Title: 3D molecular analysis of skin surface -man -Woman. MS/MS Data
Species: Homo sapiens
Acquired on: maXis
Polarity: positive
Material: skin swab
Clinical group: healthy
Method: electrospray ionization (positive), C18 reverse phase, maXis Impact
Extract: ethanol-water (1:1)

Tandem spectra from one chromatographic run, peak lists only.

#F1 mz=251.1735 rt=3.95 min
249.150=100, 169.017=82, 141.089=75, 175.107=74, 168.079=71
130.082=67, 153.054=65, 206.069=62, 147.113=54, 211.978=42
179.130=22, 193.957=22, 247.878=21, 248.088=19

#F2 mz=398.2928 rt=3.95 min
356.145=100, 336.143=94, 196.152=93, 257.769=93, 396.262=93
329.073=91, 182.123=89, 363.195=89, 379.291=89, 383.200=89
107.049=87, 108.058=87, 209.108=87, 189.093=85, 279.062=85
167.062=83, 105.069=81, 136.117=81, 225.142=81, 281.147=81
293.209=80, 396.211=80, 181.162=78, 193.148=78, 307.155=78
379.260=78, 158.108=72, 269.073=70, 268.985=69, 305.108=69
381.239=67, 221.188=65, 227.162=65, 305.205=65, 323.204=65
147.101=63

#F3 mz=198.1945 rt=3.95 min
190.079=100, 158.008=85, 177.101=76, 175.031=75, 186.942=71
121.907=69, 120.958=68, 196.102=64, 135.125=41, 196.122=30

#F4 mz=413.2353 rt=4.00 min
411.193=100, 339.244=63, 377.224=62, 411.652=57, 375.252=56
275.159=55, 379.269=54, 293.202=53, 130.998=49, 151.045=49
411.348=49, 171.114=46, 215.069=45, 263.110=45, 404.181=45
297.220=44, 377.182=44, 324.142=43, 191.129=41, 245.144=41
386.820=41, 406.741=41, 311.235=40, 397.174=40, 305.094=39
367.749=39, 307.228=38, 355.136=38, 183.059=37, 189.868=37
327.083=37, 335.100=37, 361.165=37, 395.114=37, 143.887=36
269.139=36

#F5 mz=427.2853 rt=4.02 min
425.245=100, 203.069=49, 210.082=47, 425.194=47, 167.075=46
391.216=41, 173.898=40, 391.468=40, 408.135=40, 317.186=39
340.260=38, 225.071=36, 371.111=36, 271.203=35, 392.078=35
192.074=34, 409.270=34, 293.042=33, 232.102=32, 407.284=32
129.948=31, 223.096=31, 251.173=31, 295.196=31, 393.253=31
133.068=30, 185.130=30, 143.008=29, 150.068=29, 351.212=29
324.791=28, 374.219=28, 381.060=28, 111.043=27, 362.198=27
371.138=27

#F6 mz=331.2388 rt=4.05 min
313.211=100, 296.188=75, 130.049=67, 184.170=59, 123.050=58
287.081=57, 143.899=48, 137.061=47, 198.061=47, 253.094=45
275.209=45, 329.156=45, 209.131=44, 251.160=44, 227.199=43
308.230=40, 142.162=39, 119.083=38, 133.088=38, 314.219=38
109.917=37, 297.169=37, 147.079=35, 295.212=35, 148.080=34
225.053=34, 228.132=34, 149.133=33, 303.112=33, 145.950=32
167.067=29, 159.930=28, 134.033=27, 295.225=27, 208.134=26
312.951=25

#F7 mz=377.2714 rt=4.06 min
242.207=100, 264.125=88, 341.245=88, 137.066=81, 277.190=77
145.109=75, 177.056=75, 357.209=72, 359.238=71, 217.142=67
193.123=65, 360.175=64, 171.028=62, 334.216=61, 358.184=61
360.232=58, 317.232=55, 375.298=52, 195.045=51, 208.907=51
285.202=51, 375.244=51, 141.091=49, 315.162=45, 122.891=41
157.114=41, 163.023=39, 173.117=38, 375.186=35, 164.952=33
250.930=20, 315.247=17, 319.146=17, 319.277=14, 86.921=9

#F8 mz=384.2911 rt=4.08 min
366.230=100, 367.032=100, 364.246=95, 137.061=93, 181.120=91
139.042=89, 297.258=89, 333.205=87, 373.157=87, 237.098=86
189.148=84, 207.061=84, 298.168=84, 111.082=82, 351.116=82
382.271=82, 351.214=79, 204.077=75, 382.234=75, 147.087=73
298.116=71, 162.069=70, 350.978=70, 365.231=70, 188.139=68
198.921=68, 153.052=66, 183.096=66, 325.186=66, 361.665=66
369.323=64, 348.993=62, 381.682=61, 231.051=59, 324.085=59
382.192=59

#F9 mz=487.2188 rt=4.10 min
325.144=100, 326.145=49, 191.071=39, 327.150=32, 460.154=30
441.149=30, 298.119=29, 137.064=28, 487.217=28, 485.352=28
455.301=27, 107.050=27, 246.120=26, 412.121=26, 149.094=25
188.079=25, 119.085=24, 225.877=24, 442.157=24, 117.069=24
216.979=24, 231.133=24, 261.111=23, 377.100=23, 121.100=23
133.063=23, 293.124=23, 122.090=22, 136.923=22, 175.073=22
157.065=22, 485.222=22, 218.965=21, 146.031=21, 205.064=21
225.100=21

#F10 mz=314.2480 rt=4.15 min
255.159=100, 111.049=53, 171.138=52, 280.163=40, 211.072=39
256.166=39, 210.064=35, 153.138=34, 107.090=32, 312.166=31
137.096=30, 213.124=26, 265.031=26, 157.084=25, 182.013=25
227.066=25, 258.153=25, 281.170=25, 154.130=24, 195.031=23
297.186=23, 227.132=23, 266.995=21, 257.000=20, 261.141=18
256.796=13, 271.842=11, 212.193=9, 255.264=9, 149.055=8
296.332=8, 168.201=4

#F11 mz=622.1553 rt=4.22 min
619.397=100, 620.382=96, 199.132=84, 620.615=80, 582.863=79
165.054=76, 544.875=76, 338.867=75, 583.132=75, 221.146=73
254.146=73, 102.070=72, 216.127=71, 416.151=71, 488.325=71
524.099=71, 125.096=68, 177.112=68, 210.119=68, 297.110=68
533.296=68, 562.316=68, 619.612=68, 262.820=65, 403.217=65
619.865=65, 507.310=64, 549.297=64, 351.218=63, 381.165=63
611.249=63, 463.298=61, 611.116=61, 620.300=61

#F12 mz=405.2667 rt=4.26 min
387.238=100, 385.214=63, 125.094=60, 217.148=59, 227.132=54
211.130=53, 306.103=49, 245.138=41, 175.110=41, 122.854=38
169.074=38, 218.168=38, 126.100=36, 285.091=35, 389.195=35
278.217=34, 351.238=34, 359.144=34, 369.240=34, 167.103=33
341.171=31, 347.189=31, 387.283=31, 393.072=31, 403.165=30
388.248=30, 141.084=29, 237.073=29, 246.139=29, 285.178=29
367.241=29, 277.216=28, 388.281=28, 389.262=28, 232.166=27
295.233=26

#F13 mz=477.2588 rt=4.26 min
475.268=100, 444.251=68, 243.238=58, 356.137=58, 475.284=58
177.106=56, 469.244=56, 395.241=55, 276.160=54, 443.275=54
188.079=53, 460.258=52, 217.117=51, 274.107=50, 176.916=48
379.139=47, 377.262=46, 297.244=45, 317.055=45, 475.237=45
167.070=44, 217.158=44, 158.992=43, 179.048=43, 293.076=43
293.212=43, 183.104=42, 253.138=42, 369.193=42, 302.118=41
348.075=41, 377.193=41, 457.244=41, 459.276=41, 144.078=40
390.153=40

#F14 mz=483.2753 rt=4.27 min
201.111=100, 271.160=98, 124.079=91, 297.185=90, 319.099=90
196.964=88, 206.094=88, 109.103=84, 163.043=84, 257.166=83
265.183=81, 223.093=79, 321.154=79, 191.071=78, 239.057=78
259.097=78, 276.167=78, 356.111=78, 447.230=78, 160.048=76
422.119=76, 426.912=76, 447.304=74, 481.371=74, 224.063=72
447.263=72, 355.188=71, 211.061=69, 375.201=67, 433.160=66
151.005=64, 180.053=64, 277.210=64, 398.118=64, 427.093=64
256.094=62

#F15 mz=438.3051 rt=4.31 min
400.126=100, 413.334=98, 139.072=88, 278.148=88, 417.255=83
165.095=81, 356.239=80, 298.969=78, 243.126=76, 379.810=76
392.184=76, 409.660=75, 203.032=73, 241.008=71, 301.306=69
419.233=69, 271.894=68, 361.189=68, 383.215=68, 418.256=68
321.182=66, 436.278=66, 265.141=64, 387.172=64, 422.765=64
436.763=61, 422.221=59, 436.172=59, 207.107=58, 318.211=58
170.111=56, 182.112=56, 270.178=56, 282.088=56, 263.071=53
336.183=53

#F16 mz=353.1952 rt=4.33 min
351.276=100, 277.183=68, 188.093=64, 323.168=64, 351.214=62
255.254=61, 291.182=60, 165.133=59, 239.161=59, 251.119=58
208.182=55, 191.033=52, 294.195=51, 137.059=49, 235.156=49
305.090=47, 133.100=46, 154.988=46, 161.124=46, 235.128=46
351.188=46, 305.177=44, 350.724=42, 336.194=41, 301.168=40
223.128=39, 226.078=39, 255.197=38, 193.998=34, 248.082=34
333.227=25, 169.103=21, 200.922=7

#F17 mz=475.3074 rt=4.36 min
297.242=100, 298.243=91, 468.672=87, 470.682=82, 473.248=80
202.069=71, 325.110=65, 473.210=65, 188.109=62, 215.180=62
375.181=60, 202.921=59, 459.225=59, 136.006=56, 472.293=56
199.762=55, 334.165=55, 377.174=55, 441.304=55, 262.084=54
461.287=54, 207.078=51, 295.973=51, 137.058=50, 149.092=50
339.182=50, 357.051=50, 125.092=49, 206.052=49, 214.116=49
228.060=49, 413.338=48, 163.155=46, 183.099=46, 457.227=45
439.287=44

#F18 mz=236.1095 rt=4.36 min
123.024=100, 131.000=89, 216.075=89, 226.102=85, 160.061=84
107.086=76, 199.132=76, 186.022=73, 98.973=68, 195.095=68
134.121=61, 163.081=60, 234.190=60, 165.085=58, 193.115=58
105.002=50, 139.007=40, 233.149=40

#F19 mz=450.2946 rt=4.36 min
415.232=100, 245.137=84, 433.208=80, 414.301=75, 137.029=73
417.246=72, 410.132=64, 268.118=62, 171.101=61, 363.183=60
413.120=60, 133.091=59, 135.119=59, 186.973=56, 181.056=55
235.092=55, 140.074=54, 432.279=54, 249.155=53, 433.243=53
198.145=51, 227.126=51, 165.131=49, 251.129=48, 259.071=48
293.168=46, 372.232=46, 405.186=46, 255.042=45, 404.697=45
398.229=44, 433.082=44, 434.246=44, 233.155=42, 351.213=41
251.097=40

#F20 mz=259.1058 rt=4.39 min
192.074=100, 227.118=77, 187.065=64, 107.057=55, 123.081=52
197.032=51, 236.094=51, 172.027=50, 257.175=46, 130.996=45
257.255=30, 197.775=7, 257.102=7

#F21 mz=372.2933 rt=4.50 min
276.088=100, 144.109=81, 353.147=81, 247.133=79, 211.133=76
293.127=76, 221.034=74, 233.061=71, 300.122=69, 313.116=69
370.302=69, 109.097=68, 338.182=66, 283.269=64, 330.102=64
219.101=61, 151.096=58, 197.996=56, 354.221=53, 251.204=52
295.226=48, 165.028=47, 211.173=47, 296.270=47, 355.222=45
182.846=34, 314.311=34

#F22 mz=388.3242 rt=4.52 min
354.180=100, 143.112=96, 130.873=94, 132.057=94, 351.123=94
386.306=89, 254.130=87, 141.164=83, 279.235=83, 299.127=83
315.158=81, 357.137=79, 94.066=77, 295.237=77, 359.160=74
371.249=74, 233.122=70, 291.199=70, 211.142=68, 277.084=68
343.181=68, 309.937=66, 311.214=66, 373.230=66, 315.127=64
300.061=62, 143.031=60, 177.011=57, 301.192=57, 370.195=53
370.230=51, 351.201=49, 325.107=47, 327.180=40, 373.088=36
195.036=28

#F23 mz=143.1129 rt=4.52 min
131.961=100, 97.105=43, 125.061=39, 125.092=36, 98.007=28

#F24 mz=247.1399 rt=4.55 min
226.117=100, 143.010=79, 188.150=78, 146.103=76, 187.147=64
189.019=60, 102.067=59, 135.021=59, 229.216=59, 232.075=55
216.112=52, 211.072=47, 245.091=38, 220.074=21

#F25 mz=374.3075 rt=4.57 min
144.107=100, 315.141=100, 359.156=96, 195.072=91, 111.080=87
314.085=87, 315.979=87, 355.196=79, 127.038=77, 242.206=77
303.188=75, 175.152=74, 331.065=74, 304.983=72, 354.277=72
147.123=70, 135.850=66, 153.888=66, 262.223=66, 201.823=64
231.178=64, 255.239=64, 319.156=64, 267.167=62, 311.181=62
354.251=62, 129.071=60, 358.199=58, 341.186=55, 370.107=55
319.210=51, 372.174=49, 317.207=47, 294.082=43, 105.032=40
372.304=38

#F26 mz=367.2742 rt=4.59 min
266.160=100, 257.814=95, 294.164=95, 276.207=93, 359.220=93
137.174=88, 349.250=88, 365.198=88, 309.780=83, 290.944=81
275.021=78, 140.065=76, 209.114=72, 291.202=71, 139.075=69
273.824=69, 135.114=65, 238.086=64, 353.192=64, 159.990=60
342.242=60, 365.117=59, 351.243=55, 365.235=53, 348.993=50
92.965=48, 293.789=45, 226.219=43, 327.195=41, 267.766=40
309.125=29

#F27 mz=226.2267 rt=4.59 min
202.103=100, 123.866=95, 209.154=93, 192.085=86, 136.985=75
135.077=69, 181.056=58, 106.040=49, 133.904=47, 131.087=44
126.832=39, 148.134=36, 203.932=34, 110.024=22

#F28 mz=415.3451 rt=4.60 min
319.260=100, 413.269=91, 337.237=90, 360.145=88, 353.099=81
413.219=79, 135.119=78, 340.209=78, 381.259=78, 331.815=71
363.157=71, 395.099=71, 121.100=69, 229.147=69, 298.955=69
341.021=69, 167.075=67, 391.783=67, 145.100=66, 224.155=64
224.832=62, 284.151=62, 413.723=62, 111.074=60, 331.167=60
413.326=60, 259.164=59, 285.105=57, 397.222=57, 225.143=55
266.192=55, 243.161=53, 257.144=53, 341.406=52, 413.156=52
207.142=50

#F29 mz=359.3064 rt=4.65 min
359.311=100, 175.120=66, 249.058=62, 343.233=60, 323.216=58
341.204=51, 222.938=49, 335.129=47, 213.139=44, 299.182=44
315.053=44, 357.284=44, 203.104=43, 262.068=43, 297.155=42
146.099=39, 226.276=38, 238.129=35, 335.158=35, 226.213=34
341.241=33, 251.198=30, 357.198=28, 185.095=27, 249.193=27
357.246=25, 209.042=22, 247.052=6, 193.242=5

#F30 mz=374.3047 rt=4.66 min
343.303=100, 150.070=94, 241.228=94, 183.104=88, 294.707=85
337.267=85, 345.197=85, 354.708=85, 356.262=85, 333.129=83
335.042=83, 369.162=79, 372.270=77, 183.037=75, 183.139=75
332.664=73, 293.141=71, 303.154=71, 358.195=71, 269.037=65
293.172=65, 195.081=58, 247.089=58, 197.104=52, 322.178=52
331.108=50, 368.051=50, 371.905=46, 306.995=31, 305.076=17
86.888=10

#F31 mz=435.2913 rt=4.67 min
375.207=100, 365.275=93, 397.196=83, 433.244=80, 254.149=72
415.258=71, 425.684=71, 93.086=57, 420.298=54, 177.114=53
366.270=49, 404.217=49, 193.143=47, 206.137=47, 111.078=46
246.130=46, 416.244=46, 405.378=45, 433.185=45, 225.074=44
243.937=44, 184.967=43, 248.138=42, 218.859=40, 342.201=40
347.196=40, 417.276=40, 294.786=39, 375.271=39, 238.150=38
351.183=38, 377.154=38, 417.207=38, 177.056=36, 379.178=36
418.248=34

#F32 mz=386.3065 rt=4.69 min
245.113=100, 351.212=95, 214.067=91, 348.228=87, 384.289=81
293.223=80, 369.227=80, 239.168=77, 265.118=77, 380.179=73
222.929=72, 333.248=72, 307.281=70, 384.263=70, 189.055=67
144.109=64, 361.282=64, 366.228=64, 371.220=64, 197.238=61
207.973=61, 323.097=59, 369.128=59, 349.175=58, 153.062=55
237.092=53, 357.141=53, 163.043=52, 210.925=50, 316.120=48
289.199=47, 197.929=45, 213.156=44, 349.239=42, 323.229=39
367.249=39

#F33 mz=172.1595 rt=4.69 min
122.090=100, 114.994=81, 130.966=79, 140.982=78, 139.014=67
94.035=64, 128.984=60, 102.086=53

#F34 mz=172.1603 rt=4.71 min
130.009=100, 134.839=90, 142.131=76, 155.102=72, 153.094=64
140.081=12

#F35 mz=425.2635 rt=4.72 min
423.250=100, 381.258=62, 362.183=60, 415.724=57, 183.075=56
298.811=56, 422.264=52, 379.140=51, 205.116=50, 332.932=49
409.238=49, 365.200=48, 369.193=48, 224.057=47, 356.164=47
361.146=47, 423.205=47, 135.084=46, 176.080=46, 423.234=46
323.108=44, 113.097=42, 270.253=42, 416.256=42, 313.208=41
298.168=40, 347.122=39, 407.223=39, 257.121=38, 167.036=37
257.868=37, 365.143=37, 382.176=37, 240.101=36, 306.908=36
270.796=33

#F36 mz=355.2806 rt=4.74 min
295.189=100, 353.228=65, 256.225=50, 167.103=49, 225.056=47
163.040=40, 353.080=40, 167.039=38, 181.064=38, 335.224=38
175.104=37, 213.165=37, 139.145=36, 171.114=35, 135.077=34
261.180=34, 296.191=34, 221.147=33, 193.162=32, 233.067=32
109.103=31, 243.170=31, 141.070=30, 323.086=30, 135.874=29
222.161=29, 183.113=28, 314.308=28, 241.188=27, 353.158=27
275.156=26, 315.031=26, 293.185=25, 353.746=20, 246.848=19
298.309=19

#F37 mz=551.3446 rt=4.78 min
549.374=100, 549.311=76, 291.161=62, 183.067=59, 511.172=59
528.495=57, 187.169=56, 307.232=56, 341.167=55, 365.132=55
396.235=55, 171.044=54, 181.045=54, 365.231=54, 549.731=53
175.081=51, 171.140=49, 549.227=49, 270.980=48, 259.100=47
495.320=47, 264.144=46, 105.073=45, 527.480=45, 539.569=45
548.364=45, 139.068=43, 191.100=43, 293.163=42, 299.186=42
223.033=41, 514.286=41, 536.325=41, 106.073=40, 149.090=40
336.209=40

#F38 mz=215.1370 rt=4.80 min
172.087=100, 213.144=98, 125.906=96, 181.090=94, 158.168=90
173.077=81, 105.055=73, 167.070=71

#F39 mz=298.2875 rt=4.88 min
280.264=100, 239.089=45, 263.257=39, 147.178=34, 250.249=34
205.196=34, 135.079=32, 219.160=32, 257.239=31, 226.932=29
123.079=29, 281.271=27, 193.157=26, 147.031=24, 111.919=23
123.117=22, 235.947=21, 258.879=20, 254.245=17, 169.100=14
218.112=12, 260.168=11

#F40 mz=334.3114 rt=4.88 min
280.263=100, 112.115=81, 124.117=65, 211.072=64, 332.160=64
223.096=62, 219.216=61, 247.994=61, 201.148=60, 316.287=58
118.051=57, 317.293=53, 295.093=50, 318.314=50, 170.012=47
235.135=46, 240.866=46, 243.148=46, 131.003=43, 273.008=42
221.118=40, 264.118=40, 281.264=39, 291.151=39, 120.058=36
298.264=32, 330.685=29, 322.804=28, 200.130=19, 246.114=15
